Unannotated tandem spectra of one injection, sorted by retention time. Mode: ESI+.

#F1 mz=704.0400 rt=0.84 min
644.010 100.0%; 645.015 18.8%; 622.031 10.6%; 602.023 9.6%; 603.023 4.7%; 223.062 4.5%; 368.800 4.1%; 662.963 4.1%; 679.997 4.0%; 320.997 3.9%; 504.764 3.9%; 83.022 3.3%; 477.991 3.1%; 457.184 2.7%

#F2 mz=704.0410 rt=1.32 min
644.012 100.0%; 645.006 16.4%; 83.020 11.3%; 602.017 9.1%; 409.294 6.4%; 236.088 5.4%; 314.875 5.2%; 340.001 4.9%; 490.012 4.9%; 295.195 4.8%; 422.984 4.4%; 444.071 4.1%

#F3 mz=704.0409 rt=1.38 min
644.010 100.0%; 602.017 11.7%; 645.011 10.9%; 136.926 4.7%; 305.240 4.7%; 309.992 4.7%; 82.943 4.3%; 669.452 4.3%; 583.146 4.2%; 648.519 4.1%; 531.206 3.9%; 335.159 3.7%; 470.807 3.5%; 562.239 3.5%

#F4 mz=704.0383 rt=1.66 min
644.010 100.0%; 645.012 19.7%; 602.019 9.0%; 387.238 7.1%; 506.158 4.9%; 589.322 4.8%; 280.225 4.7%; 458.126 4.6%; 306.835 4.5%; 624.005 4.4%; 168.915 3.8%; 640.989 3.3%

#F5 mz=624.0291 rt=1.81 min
622.029 100.0%; 540.005 10.4%; 477.987 4.2%; 558.014 3.0%; 393.971 2.3%; 475.993 2.2%; 624.031 2.1%; 455.986 2.0%; 413.977 1.7%; 331.952 1.1%; 415.972 1.1%

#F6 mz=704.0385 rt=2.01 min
644.011 100.0%; 645.007 19.6%; 602.025 10.4%; 659.966 8.0%; 540.010 7.9%; 116.109 6.9%; 487.096 6.5%; 311.068 6.0%; 449.879 5.9%; 338.004 5.7%; 419.118 5.4%; 327.905 5.3%; 376.207 5.1%; 582.179 4.4%

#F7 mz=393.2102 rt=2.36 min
393.209 100.0%; 149.020 25.6%; 307.138 18.2%; 335.161 13.8%; 337.182 10.1%; 295.195 9.4%; 311.165 9.4%; 132.969 7.5%; 167.012 7.4%; 319.202 7.2%; 197.112 5.6%; 227.024 5.3%; 186.980 5.2%; 293.178 5.2%

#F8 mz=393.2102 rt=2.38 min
393.207 100.0%; 149.023 36.6%; 311.165 22.8%; 335.165 16.9%; 167.034 8.4%; 352.194 4.6%; 374.222 4.2%; 331.219 3.6%; 285.073 3.2%; 334.174 3.0%; 198.991 2.9%; 245.029 2.9%; 102.979 2.8%; 275.985 2.8%

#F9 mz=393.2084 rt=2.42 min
393.209 100.0%; 149.022 34.1%; 309.150 15.1%; 335.164 11.7%; 311.169 9.2%; 319.195 7.0%; 237.054 5.6%; 137.072 5.2%; 295.188 5.1%; 57.069 4.7%; 185.009 4.5%; 133.086 4.4%; 255.103 4.4%; 331.188 4.4%

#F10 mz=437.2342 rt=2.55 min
437.233 100.0%; 319.194 15.5%; 321.211 14.2%; 309.145 7.2%; 320.192 6.9%; 323.219 6.2%; 296.194 4.4%; 311.168 3.9%; 251.063 3.0%; 229.063 3.0%; 339.203 3.0%; 164.982 2.8%; 336.186 2.8%; 356.222 2.7%

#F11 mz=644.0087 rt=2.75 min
644.007 100.0%; 205.151 10.8%; 337.198 10.4%; 455.984 10.1%; 602.035 9.9%; 85.045 8.6%; 314.968 8.6%; 115.036 8.5%; 579.950 8.5%; 416.906 8.3%; 194.935 8.0%; 527.118 8.0%; 353.055 7.8%; 307.923 7.7%

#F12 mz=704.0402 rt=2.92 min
644.006 100.0%; 645.011 24.4%; 602.016 16.1%; 289.074 7.9%; 170.010 7.2%; 582.030 7.0%; 82.024 6.8%; 448.010 6.7%; 489.054 6.6%; 495.607 6.6%; 435.991 6.4%; 191.007 6.2%; 323.226 6.0%; 457.254 6.0%

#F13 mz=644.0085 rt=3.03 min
644.011 100.0%; 602.021 14.2%; 321.203 12.4%; 329.186 10.2%; 358.092 7.2%; 272.055 6.8%; 293.879 6.7%; 379.264 6.7%; 242.872 6.5%; 258.933 6.5%; 389.265 6.3%; 139.003 6.0%; 267.999 5.9%; 183.095 5.7%

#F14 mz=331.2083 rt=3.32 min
331.209 100.0%; 239.956 14.9%; 211.066 13.6%; 213.144 12.5%; 117.998 11.2%; 70.027 8.3%; 223.111 7.6%; 173.864 7.3%; 98.982 7.2%; 208.925 6.9%; 169.995 6.7%; 275.177 6.7%; 270.112 6.6%; 195.962 6.2%

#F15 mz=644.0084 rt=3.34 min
644.007 100.0%; 249.038 12.3%; 164.039 8.9%; 325.949 8.9%; 465.029 7.8%; 199.983 7.7%; 358.894 7.7%; 420.088 7.7%; 525.189 7.5%; 228.055 7.3%; 303.077 7.3%; 320.194 7.2%; 475.193 7.2%; 335.710 6.8%

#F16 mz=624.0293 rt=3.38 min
622.029 100.0%; 540.006 10.3%; 477.989 4.2%; 558.014 3.7%; 393.969 2.6%; 475.993 2.4%; 455.987 2.2%; 624.034 2.0%; 415.972 1.7%; 413.976 1.5%; 331.954 1.2%; 541.009 1.1%

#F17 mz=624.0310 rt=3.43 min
622.029 100.0%; 540.006 11.9%; 477.989 4.3%; 558.016 3.7%; 475.992 3.1%; 393.970 2.8%; 455.985 2.5%; 624.034 2.0%; 413.977 1.8%; 541.007 1.6%; 331.953 1.4%; 415.972 1.4%

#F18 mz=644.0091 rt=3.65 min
644.006 100.0%; 392.969 10.2%; 374.165 8.7%; 442.126 8.6%; 283.972 8.1%; 449.088 7.8%; 458.012 7.6%; 430.966 7.3%; 622.021 7.2%; 107.962 7.0%; 355.224 6.9%; 502.196 6.9%; 311.171 6.7%; 410.981 6.7%

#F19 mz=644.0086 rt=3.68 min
644.007 100.0%; 311.165 14.2%; 325.208 10.0%; 528.159 8.2%; 372.969 7.3%; 145.017 7.2%; 342.977 6.6%; 256.841 6.3%; 397.031 6.3%; 566.481 6.3%; 97.101 6.2%; 111.051 6.2%; 476.818 6.0%; 236.977 5.4%

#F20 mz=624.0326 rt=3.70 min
622.029 100.0%; 540.005 10.1%; 477.987 4.0%; 558.016 3.2%; 393.969 2.9%; 475.991 2.2%; 624.033 2.0%; 455.987 2.0%; 413.977 1.8%; 331.953 1.7%; 415.974 1.1%

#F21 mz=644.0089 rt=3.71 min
644.008 100.0%; 295.195 13.6%; 107.962 11.3%; 453.985 7.5%; 523.834 7.3%; 324.036 7.2%; 345.155 7.0%; 169.973 6.7%; 507.917 6.6%; 583.048 6.6%; 583.390 6.6%; 183.982 6.4%; 504.758 6.4%; 365.106 6.3%

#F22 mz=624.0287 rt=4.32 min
622.030 100.0%; 540.005 10.6%; 477.988 4.0%; 558.015 2.8%; 475.991 2.5%; 624.032 2.2%; 393.971 2.0%; 455.988 1.9%; 331.953 1.4%; 541.009 1.3%; 413.974 1.3%; 351.961 1.3%; 415.973 1.2%

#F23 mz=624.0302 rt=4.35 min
622.029 100.0%; 540.005 10.1%; 558.015 2.8%; 477.988 2.7%; 624.034 2.1%; 393.968 1.9%; 475.993 1.8%; 455.986 1.7%; 415.971 1.5%; 331.953 1.4%; 541.008 1.1%; 413.977 1.1%

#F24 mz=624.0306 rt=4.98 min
622.029 100.0%; 540.006 10.7%; 558.015 3.4%; 477.990 3.4%; 455.987 2.4%; 624.032 2.2%; 475.994 2.1%; 393.970 1.8%; 415.972 1.7%; 413.977 1.4%; 331.953 1.2%; 541.006 1.1%

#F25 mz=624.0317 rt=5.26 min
622.029 100.0%; 540.005 10.3%; 477.988 3.3%; 558.017 2.8%; 624.031 2.4%; 475.992 2.1%; 393.969 1.7%; 455.987 1.5%; 413.977 1.4%; 415.971 1.3%; 541.010 1.2%

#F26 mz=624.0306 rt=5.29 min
622.029 100.0%; 540.004 10.1%; 477.987 3.7%; 558.015 3.2%; 475.992 2.4%; 455.986 2.0%; 393.968 1.9%; 624.032 1.8%; 413.974 1.6%; 415.970 1.4%; 541.005 1.2%

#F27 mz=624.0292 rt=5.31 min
622.029 100.0%; 540.005 10.5%; 477.989 4.1%; 558.015 3.0%; 475.991 2.7%; 393.969 2.7%; 624.034 2.3%; 455.986 1.9%; 413.975 1.5%; 415.972 1.5%; 331.952 1.4%; 541.005 1.1%

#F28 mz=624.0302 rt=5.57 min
622.029 100.0%; 540.004 10.1%; 477.987 3.5%; 558.016 2.6%; 393.970 2.3%; 475.993 2.1%; 624.032 2.0%; 455.986 1.9%; 413.976 1.4%; 415.970 1.4%

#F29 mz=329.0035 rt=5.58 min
98.984 100.0%; 211.064 15.9%; 121.012 10.5%; 75.026 8.4%; 91.057 8.2%; 157.100 6.9%; 166.957 6.9%; 173.159 6.8%; 289.176 5.8%; 298.083 5.8%; 231.217 4.9%

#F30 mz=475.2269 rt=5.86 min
249.108 100.0%; 295.193 12.8%; 323.228 11.0%; 319.196 9.5%; 207.066 7.8%; 418.889 6.1%; 337.205 6.0%; 354.229 5.9%; 137.094 5.5%; 191.083 5.3%; 321.122 5.2%; 241.031 4.9%; 221.035 4.7%; 301.049 4.7%

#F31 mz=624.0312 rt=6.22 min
622.029 100.0%; 540.006 10.9%; 558.015 3.3%; 477.989 3.3%; 475.991 2.0%; 624.033 2.0%; 393.971 1.8%; 415.970 1.6%; 455.986 1.6%; 331.952 1.5%; 413.976 1.2%; 541.006 1.2%

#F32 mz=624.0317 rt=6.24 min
622.029 100.0%; 540.006 10.0%; 477.988 3.7%; 558.016 3.5%; 455.986 2.4%; 393.971 2.2%; 624.033 2.2%; 475.992 2.0%; 415.973 1.7%; 413.976 1.3%; 331.953 1.2%

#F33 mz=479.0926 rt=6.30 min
479.094 100.0%; 402.055 62.7%; 293.045 22.3%; 217.018 19.3%; 184.034 11.4%; 260.064 11.2%; 323.227 10.7%; 207.066 6.7%; 370.083 6.1%; 306.152 5.4%; 296.205 5.2%; 275.086 5.0%; 95.085 4.8%; 167.108 4.7%

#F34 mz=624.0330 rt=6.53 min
622.029 100.0%; 540.005 10.3%; 477.987 4.1%; 558.014 2.8%; 624.031 2.2%; 393.971 2.2%; 475.993 1.8%; 541.006 1.8%; 455.985 1.8%; 415.973 1.1%; 331.952 1.0%

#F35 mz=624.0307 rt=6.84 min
622.029 100.0%; 540.005 10.5%; 477.988 4.3%; 558.013 3.8%; 475.993 2.3%; 624.032 2.2%; 393.970 2.1%; 413.976 1.8%; 455.987 1.6%; 541.007 1.5%; 415.972 1.5%; 331.952 1.4%

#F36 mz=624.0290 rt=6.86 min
622.029 100.0%; 540.005 10.2%; 477.988 3.7%; 475.992 3.0%; 558.015 2.7%; 393.969 2.2%; 624.033 2.1%; 455.988 2.0%; 541.007 1.6%; 413.976 1.5%; 415.971 1.5%; 331.952 1.3%; 351.959 1.2%

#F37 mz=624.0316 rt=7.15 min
622.029 100.0%; 540.006 10.2%; 477.988 3.4%; 558.014 3.4%; 624.032 2.2%; 393.971 2.0%; 475.992 2.0%; 455.987 1.8%; 413.976 1.3%; 415.972 1.3%; 541.009 1.3%; 351.959 1.1%; 331.956 1.0%

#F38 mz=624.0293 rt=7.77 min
622.029 100.0%; 540.005 10.1%; 477.988 4.0%; 558.016 3.2%; 393.970 2.4%; 624.030 2.0%; 475.994 1.7%; 455.988 1.6%; 413.976 1.6%; 415.970 1.3%

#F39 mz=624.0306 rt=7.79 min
622.029 100.0%; 540.005 10.7%; 477.989 4.1%; 558.015 2.9%; 475.993 2.6%; 624.031 2.3%; 393.969 2.2%; 455.988 2.0%; 413.974 1.7%; 541.005 1.2%; 331.953 1.2%

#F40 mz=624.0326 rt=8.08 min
622.029 100.0%; 540.005 10.7%; 558.014 3.3%; 477.989 3.1%; 475.993 2.2%; 624.033 2.0%; 393.969 2.0%; 455.986 1.4%; 415.971 1.3%; 331.951 1.2%; 413.974 1.0%

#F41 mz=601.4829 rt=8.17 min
178.999 100.0%; 601.480 37.3%; 263.089 28.1%; 164.984 19.8%; 249.079 10.4%; 558.011 8.8%; 194.995 8.4%; 197.007 6.8%; 309.153 5.8%; 221.149 5.7%; 598.887 5.7%; 285.068 5.6%; 236.042 5.4%; 340.800 5.4%

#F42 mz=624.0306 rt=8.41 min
622.029 100.0%; 540.005 10.7%; 477.988 3.7%; 558.016 2.9%; 393.970 2.6%; 475.991 2.5%; 413.975 2.0%; 455.986 1.9%; 624.030 1.8%; 331.953 1.5%; 415.970 1.3%; 351.959 1.3%; 541.010 1.1%

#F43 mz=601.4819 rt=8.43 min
179.001 100.0%; 164.984 42.6%; 249.082 18.2%; 194.997 17.2%; 180.997 13.0%; 263.091 12.8%; 197.008 9.1%; 267.091 9.1%; 250.078 7.4%; 217.082 6.0%; 419.271 5.9%; 265.102 4.7%; 279.214 4.7%; 337.102 4.4%

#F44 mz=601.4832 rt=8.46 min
179.000 100.0%; 601.483 42.1%; 164.985 39.3%; 194.994 15.6%; 249.079 14.0%; 180.998 6.9%; 263.095 6.2%; 267.085 5.5%; 197.009 4.4%; 333.175 4.4%; 393.973 3.9%; 147.119 3.4%; 247.970 3.2%; 417.270 3.2%

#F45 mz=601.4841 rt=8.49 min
179.000 100.0%; 601.483 55.1%; 164.984 38.2%; 180.996 24.8%; 249.077 20.3%; 263.096 12.7%; 182.001 6.8%; 194.993 6.8%; 367.234 5.8%; 199.007 5.7%; 385.184 5.4%; 268.133 5.2%; 89.058 5.1%; 117.999 5.1%

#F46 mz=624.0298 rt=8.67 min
622.029 100.0%; 540.005 10.1%; 477.989 4.3%; 558.017 3.9%; 475.993 2.5%; 624.033 1.9%; 393.971 1.8%; 415.972 1.7%; 455.987 1.7%; 413.976 1.6%; 331.957 1.1%

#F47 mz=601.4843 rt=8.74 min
178.999 100.0%; 601.484 44.1%; 164.984 36.2%; 194.995 17.6%; 249.077 15.7%; 263.093 10.1%; 165.982 8.9%; 197.010 6.0%; 435.274 3.5%; 560.287 3.4%; 129.052 2.9%; 410.028 2.8%; 99.987 2.6%; 219.026 2.6%

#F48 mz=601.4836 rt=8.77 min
179.000 100.0%; 601.485 38.9%; 164.984 33.0%; 180.002 23.6%; 194.994 9.3%; 263.098 9.1%; 180.999 7.5%; 249.081 6.5%; 184.890 5.8%; 197.010 4.6%; 250.078 4.4%; 417.268 3.1%; 365.108 2.8%; 513.236 2.6%

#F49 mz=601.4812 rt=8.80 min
179.000 100.0%; 164.985 49.6%; 601.482 47.8%; 263.095 15.3%; 249.077 12.0%; 180.998 7.5%; 194.995 7.3%; 417.262 4.0%; 198.015 3.3%; 258.820 3.1%; 210.989 2.8%; 435.283 2.7%; 217.076 2.6%; 313.302 2.5%

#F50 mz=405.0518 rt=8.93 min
405.052 100.0%; 328.011 81.7%; 330.009 40.9%; 219.003 36.9%; 185.040 31.1%; 283.257 30.2%; 251.045 15.9%; 296.039 12.3%; 341.774 10.6%; 86.095 10.5%; 350.781 9.8%; 184.032 9.7%; 169.069 8.8%; 143.041 8.4%

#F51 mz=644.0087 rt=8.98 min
121.013 100.0%; 641.477 57.3%; 373.296 39.4%; 283.257 26.7%; 601.485 24.4%; 626.575 24.1%; 178.999 18.3%; 642.478 17.8%; 137.008 17.3%; 644.004 14.8%; 122.012 13.6%; 391.303 11.8%; 604.469 9.6%; 540.847 9.0%

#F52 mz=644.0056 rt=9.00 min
121.013 100.0%; 641.478 87.3%; 373.296 41.0%; 626.577 29.2%; 642.480 27.4%; 601.490 24.2%; 179.001 18.1%; 137.010 17.0%; 391.304 14.0%; 122.012 13.5%; 283.255 13.5%; 644.002 10.9%; 641.336 8.8%; 155.033 8.5%

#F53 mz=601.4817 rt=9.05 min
179.000 100.0%; 601.484 46.4%; 164.985 44.9%; 249.078 21.9%; 194.997 17.8%; 197.011 8.7%; 263.093 7.4%; 205.017 4.2%; 182.977 3.5%; 431.281 3.5%; 334.182 3.2%; 265.092 3.2%; 195.996 3.1%; 233.047 3.0%

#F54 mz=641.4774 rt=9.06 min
121.013 100.0%; 641.476 60.4%; 373.297 40.9%; 602.485 30.9%; 178.999 30.8%; 625.573 18.2%; 137.014 16.2%; 603.498 12.2%; 311.294 10.4%; 255.231 8.1%; 389.289 7.7%; 333.172 7.6%; 639.661 7.6%; 140.076 7.0%

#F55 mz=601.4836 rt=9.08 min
179.000 100.0%; 164.984 37.6%; 601.483 30.9%; 194.995 16.1%; 179.999 11.4%; 263.095 7.7%; 249.077 6.8%; 265.091 4.8%; 197.009 4.6%; 167.984 4.2%; 166.981 3.2%; 198.989 3.0%; 599.627 1.6%; 250.076 1.5%

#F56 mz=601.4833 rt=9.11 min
179.000 100.0%; 164.984 53.9%; 601.484 33.3%; 180.000 17.1%; 263.094 16.7%; 180.998 11.7%; 194.995 10.1%; 249.079 10.0%; 197.009 4.4%; 265.077 3.4%; 333.165 2.1%; 431.285 2.1%; 417.271 1.9%; 213.003 1.9%

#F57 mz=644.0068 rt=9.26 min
121.012 100.0%; 179.001 60.2%; 641.480 40.6%; 601.481 36.8%; 642.488 32.5%; 625.568 30.3%; 373.292 24.5%; 391.303 19.9%; 137.007 19.4%; 263.093 16.8%; 626.566 16.8%; 602.491 15.1%; 122.011 12.5%; 189.082 11.5%

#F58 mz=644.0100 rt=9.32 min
121.013 100.0%; 641.475 64.8%; 642.482 55.1%; 179.000 51.9%; 373.294 36.7%; 601.482 28.5%; 137.008 26.8%; 625.577 26.6%; 602.485 22.1%; 644.007 15.6%; 371.283 12.6%; 249.076 11.7%; 164.983 11.0%; 391.310 10.4%

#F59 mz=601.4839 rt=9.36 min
179.001 100.0%; 164.985 45.5%; 601.485 32.6%; 180.997 9.7%; 249.078 9.5%; 263.095 8.9%; 194.996 8.9%; 166.982 6.2%; 250.082 6.0%; 196.994 3.3%; 205.016 2.9%; 417.263 2.7%; 267.090 2.5%; 195.994 2.0%

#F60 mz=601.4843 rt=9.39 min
179.000 100.0%; 164.985 43.0%; 601.485 41.3%; 249.078 16.8%; 180.998 14.5%; 194.995 14.0%; 263.094 9.7%; 166.982 5.1%; 197.009 4.4%; 267.086 2.3%; 251.079 2.2%; 265.096 2.0%; 418.269 1.9%; 181.998 1.6%

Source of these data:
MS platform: impact
Sample: run type: standard
Title: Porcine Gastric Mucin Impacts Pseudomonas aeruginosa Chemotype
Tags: mucin, porcine gastric mucin, artificial sputum medium, ASM
